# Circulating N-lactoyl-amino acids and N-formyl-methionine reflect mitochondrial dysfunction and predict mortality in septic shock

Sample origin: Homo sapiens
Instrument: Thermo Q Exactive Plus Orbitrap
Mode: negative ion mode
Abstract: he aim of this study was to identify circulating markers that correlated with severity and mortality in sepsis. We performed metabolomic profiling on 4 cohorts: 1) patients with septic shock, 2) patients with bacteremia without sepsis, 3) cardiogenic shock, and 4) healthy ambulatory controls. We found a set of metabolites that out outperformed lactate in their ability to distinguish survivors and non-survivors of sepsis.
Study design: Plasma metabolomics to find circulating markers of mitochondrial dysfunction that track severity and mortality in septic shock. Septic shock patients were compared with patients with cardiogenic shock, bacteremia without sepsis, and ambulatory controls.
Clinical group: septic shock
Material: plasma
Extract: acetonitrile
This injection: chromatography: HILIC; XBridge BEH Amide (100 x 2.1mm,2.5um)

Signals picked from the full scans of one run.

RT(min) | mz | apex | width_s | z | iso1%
10.47 | 91.030 | 1.4e5 | 5 | - | -
10.50 | 278.932 | 4.6e4 | 225 | - | -
10.56 | 247.990 | 5.3e4 | 123 | - | -
10.72 | 91.030 | 1.4e5 | 8 | - | -
10.85 | 122.025 | 9.3e4 | 22 | - | -
10.98 | 122.025 | 9.1e4 | 9 | - | -
11.11 | 178.973 | 5.1e5 | 141 | - | -
11.11 | 380.935 | 5.1e4 | 256 | - | -
11.14 | 223.020 | 1.4e5 | 471 | - | -
11.18 | 191.012 | 4.5e4 | 16 | - | -
11.25 | 91.030 | 1.3e5 | 8 | - | -
11.29 | 191.012 | 4.9e4 | 20 | - | -
11.42 | 156.991 | 4.9e5 | 22 | - | -
11.42 | 191.011 | 4.9e4 | 24 | - | -
11.53 | 122.025 | 9.9e4 | 11 | - | -
11.58 | 174.947 | 3.3e5 | 330 | - | -
11.58 | 305.024 | 9.7e4 | 370 | - | -
11.77 | 111.009 | 5.1e5 | 71 | - | -
11.77 | 256.951 | 4.9e4 | 240 | - | -
11.86 | 91.030 | 1.2e5 | 21 | - | -
12.10 | 91.030 | 1.1e5 | 13 | - | -
12.21 | 246.950 | 4.6e4 | 219 | - | -
12.24 | 156.991 | 5.1e5 | 49 | - | -
12.26 | 191.011 | 5.7e4 | 73 | - | -
12.37 | 191.012 | 5.4e4 | 75 | - | -
12.43 | 191.029 | 5.2e4 | 136 | - | -
12.43 | 191.027 | 4.5e4 | 122 | - | -
12.54 | 91.030 | 9.2e4 | 5 | - | -
12.59 | 234.914 | 7.2e4 | 218 | - | -
12.63 | 156.991 | 4.8e5 | 74 | - | -
12.76 | 191.012 | 4.3e4 | 38 | - | -
13.27 | 91.030 | 1.0e5 | 16 | - | -
13.32 | 99.926 | 8.9e4 | 96 | - | -
13.38 | 135.030 | 1.1e5 | 7 | - | -
13.43 | 143.916 | 1.8e5 | 125 | - | -
13.43 | 191.012 | 4.2e4 | 30 | - | -
13.49 | 252.925 | 1.0e5 | 49 | - | -
13.51 | 273.891 | 1.5e5 | 91 | - | -
13.51 | 255.881 | 6.6e4 | 82 | - | -
13.56 | 192.912 | 2.4e5 | 82 | - | -
13.56 | 91.030 | 1.1e5 | 17 | - | -
13.60 | 191.013 | 4.4e4 | 20 | - | -
13.62 | 91.030 | 1.1e5 | 7 | - | -
13.62 | 191.012 | 4.2e4 | 38 | - | -
13.64 | 156.991 | 4.1e5 | 7 | - | -
13.80 | 272.884 | 7.4e5 | 82 | - | -
13.82 | 273.883 | 1.5e5 | 76 | - | -
13.82 | 118.927 | 8.2e4 | 88 | - | -
13.82 | 270.889 | 4.5e4 | 67 | - | -
13.89 | 114.934 | 1.5e5 | 83 | - | -
13.89 | 350.861 | 1.4e5 | 79 | - | -
13.89 | 91.030 | 1.1e5 | 13 | - | -
13.89 | 274.881 | 7.3e4 | 78 | - | -
13.91 | 195.906 | 7.6e5 | 82 | 1 | 8
13.91 | 196.904 | 2.0e5 | 83 | - | -
13.91 | 284.920 | 5.7e4 | 76 | - | -
13.93 | 135.030 | 1.2e5 | 30 | - | -
13.97 | 117.929 | 3.3e5 | 83 | 1 | 9
14.02 | 135.030 | 1.0e5 | 71 | - | -
14.10 | 292.946 | 1.9e5 | 142 | - | -
14.10 | 90.010 | 1.2e5 | 86 | - | -
14.10 | 77.016 | 4.2e4 | 466 | - | -
14.13 | 156.991 | 4.4e5 | 78 | - | -
14.13 | 293.176 | 3.8e5 | 9 | 1 | 19
14.13 | 91.030 | 1.6e5 | 14 | - | -
14.13 | 234.976 | 6.2e4 | 147 | - | -
14.13 | 467.141 | 5.9e4 | 9 | 1 | 25
14.15 | 248.974 | 1.5e5 | 17 | - | -
14.15 | 199.007 | 1.0e5 | 422 | 1 | 10
14.15 | 129.056 | 1.0e5 | 520 | - | -
14.15 | 370.869 | 6.7e4 | 63 | 1 | 28
14.15 | 233.978 | 6.2e4 | 183 | - | -
14.21 | 265.148 | 1.1e5 | 7 | - | -
14.21 | 74.025 | 7.6e4 | 64 | - | -
14.21 | 199.171 | 6.3e4 | 18 | - | -
14.24 | 122.025 | 1.1e5 | 168 | - | -
14.24 | 227.202 | 9.6e4 | 7 | - | -
14.24 | 241.218 | 6.5e4 | 7 | - | -
14.24 | 297.153 | 5.7e4 | 8 | - | -
14.26 | 325.185 | 1.7e5 | 8 | 1 | 21
14.26 | 106.041 | 1.4e5 | 20 | - | -
14.26 | 311.169 | 1.4e5 | 9 | 1 | 17
14.26 | 220.971 | 1.1e5 | 112 | - | -
14.28 | 130.041 | 9.6e4 | 12 | - | -
14.28 | 339.200 | 8.9e4 | 8 | 1 | 21
14.28 | 120.057 | 7.6e4 | 16 | - | -
14.28 | 144.057 | 6.6e4 | 12 | - | -
14.28 | 116.026 | 6.4e4 | 13 | - | -
14.28 | 281.249 | 6.2e4 | 7 | - | -
14.28 | 157.052 | 5.5e4 | 9 | - | -
14.28 | 235.122 | 4.5e4 | 8 | - | -
14.30 | 283.265 | 8.7e5 | 8 | 1 | 19
14.30 | 227.005 | 4.8e5 | 125 | - | -
14.30 | 91.030 | 3.5e5 | 25 | - | -
14.30 | 304.928 | 1.2e5 | 83 | - | -
14.30 | 352.213 | 9.6e4 | 8 | 1 | 22
14.30 | 142.041 | 7.1e4 | 11 | - | -
14.30 | 222.968 | 5.1e4 | 59 | - | -
14.30 | 132.057 | 5.0e4 | 14 | - | -
14.32 | 134.047 | 8.6e4 | 63 | - | -
14.32 | 168.981 | 6.3e4 | 81 | - | -
14.37 | 244.961 | 1.1e5 | 97 | - | -
14.37 | 285.990 | 7.3e4 | 55 | - | -
14.37 | 228.005 | 4.5e4 | 80 | - | -
14.37 | 336.965 | 4.4e4 | 59 | - | -
14.37 | 226.951 | 4.3e4 | 74 | - | -
14.39 | 166.984 | 8.8e5 | 113 | 1 | 2
14.39 | 232.979 | 6.4e5 | 183 | - | -
14.39 | 233.924 | 1.0e5 | 147 | 1 | 14
14.39 | 278.001 | 4.3e4 | 75 | - | -
14.39 | 172.965 | 4.3e4 | 80 | - | -
14.41 | 122.025 | 1.2e5 | 8 | - | -
14.41 | 167.984 | 1.0e5 | 80 | - | -
14.41 | 391.289 | 6.2e4 | 9 | 1 | 24
14.43 | 232.925 | 6.9e5 | 146 | - | -
14.48 | 118.918 | 1.6e5 | 24 | - | -
14.52 | 262.955 | 6.5e4 | 55 | - | -
14.54 | 246.982 | 1.3e5 | 51 | - | -
14.61 | 313.931 | 1.0e5 | 258 | - | -
14.63 | 91.030 | 2.5e5 | 5 | - | -
14.67 | 204.971 | 1.1e5 | 66 | - | -
14.70 | 155.947 | 9.8e4 | 95 | - | -
14.74 | 236.953 | 1.1e5 | 122 | - | -
14.74 | 374.328 | 6.5e4 | 10 | 1 | 24
14.78 | 257.016 | 4.4e4 | 62 | - | -
14.81 | 101.061 | 8.7e5 | 49 | - | -
14.81 | 196.995 | 7.7e5 | 64 | - | -
14.81 | 254.961 | 2.3e5 | 58 | - | -
14.81 | 313.053 | 8.6e4 | 38 | 1 | 17
14.81 | 156.944 | 6.1e4 | 96 | - | -
14.81 | 314.929 | 5.8e4 | 63 | - | -
14.81 | 287.912 | 4.3e4 | 109 | - | -
14.83 | 173.958 | 6.4e5 | 151 | 1 | 14
14.83 | 248.987 | 7.3e4 | 57 | - | -
14.83 | 311.902 | 6.4e4 | 83 | - | -
14.85 | 252.925 | 4.5e4 | 20 | - | -
14.85 | 172.952 | 4.2e4 | 13 | - | -
14.87 | 89.025 | 7.2e5 | 37 | - | -
14.87 | 310.903 | 3.1e5 | 97 | - | -
14.87 | 286.912 | 2.9e5 | 117 | - | -
14.87 | 250.982 | 1.3e5 | 72 | - | -
14.87 | 197.994 | 8.2e4 | 60 | - | -
14.87 | 234.922 | 7.3e4 | 129 | - | -
14.87 | 348.935 | 6.5e4 | 24 | 1 | 37
14.87 | 167.021 | 5.9e4 | 81 | - | -
14.87 | 198.991 | 5.5e4 | 64 | - | -
14.87 | 252.979 | 5.5e4 | 37 | - | -
14.87 | 293.891 | 5.5e4 | 79 | - | -
14.87 | 414.876 | 5.5e4 | 20 | - | -
14.87 | 334.939 | 4.7e4 | 28 | - | -
14.89 | 418.902 | 1.2e5 | 33 | - | -
14.89 | 221.031 | 8.4e4 | 55 | - | -
14.92 | 336.899 | 4.3e5 | 34 | 1 | 25
14.92 | 292.892 | 2.3e5 | 87 | - | -
14.92 | 335.903 | 1.1e5 | 33 | - | -
14.92 | 256.962 | 1.1e5 | 58 | - | -
14.92 | 122.025 | 1.1e5 | 57 | - | -
14.92 | 128.045 | 4.3e4 | 293 | - | -
14.92 | 299.972 | 4.2e4 | 42 | - | -
14.94 | 101.061 | 8.6e5 | 38 | - | -
14.94 | 210.932 | 5.5e5 | 39 | - | -
14.94 | 179.038 | 2.0e5 | 78 | - | -
14.94 | 300.968 | 1.4e5 | 43 | - | -
14.94 | 209.934 | 1.4e5 | 39 | 1 | 13
14.94 | 396.866 | 6.2e4 | 20 | - | -
14.94 | 474.843 | 5.9e4 | 17 | 1 | 41
14.94 | 360.935 | 5.3e4 | 28 | - | -
14.96 | 73.030 | 5.6e5 | 535 | - | -
14.96 | 343.995 | 3.0e5 | 43 | - | -
14.96 | 288.909 | 1.2e5 | 112 | - | -
14.96 | 102.038 | 8.4e4 | 74 | - | -
14.98 | 340.924 | 1.5e5 | 49 | - | -
15.00 | 258.921 | 4.2e5 | 46 | - | -
15.00 | 211.932 | 5.7e4 | 38 | - | -
15.00 | 144.067 | 5.0e4 | 79 | - | -
15.02 | 87.045 | 1.5e5 | 78 | - | -
15.05 | 156.013 | 1.3e5 | 93 | - | -
15.05 | 257.925 | 1.2e5 | 42 | - | -
15.05 | 197.093 | 7.2e4 | 55 | - | -
15.07 | 176.984 | 9.4e4 | 54 | - | -
15.07 | 220.945 | 6.9e4 | 68 | - | -
15.07 | 275.936 | 5.0e4 | 40 | - | -
15.07 | 260.918 | 4.5e4 | 41 | - | -
15.09 | 74.025 | 7.1e4 | 18 | - | -
15.09 | 180.952 | 4.8e4 | 50 | - | -
15.09 | 164.978 | 4.8e4 | 54 | - | -
15.13 | 116.973 | 9.6e4 | 70 | - | -
15.18 | 194.940 | 5.9e4 | 36 | - | -
15.22 | 276.932 | 2.0e5 | 43 | - | -
15.22 | 198.955 | 1.2e5 | 43 | - | -
15.22 | 259.921 | 7.1e4 | 45 | - | -
15.24 | 235.954 | 1.9e5 | 126 | - | -
15.27 | 212.075 | 2.2e5 | 74 | - | -
15.27 | 182.989 | 8.6e4 | 55 | - | -
15.29 | 97.041 | 5.0e5 | 50 | - | -
15.31 | 230.013 | 1.1e5 | 34 | - | -
15.31 | 239.060 | 8.1e4 | 34 | - | -
15.31 | 114.936 | 7.8e4 | 41 | - | -
15.33 | 134.973 | 1.0e5 | 25 | - | -
15.33 | 222.991 | 8.0e4 | 41 | - | -
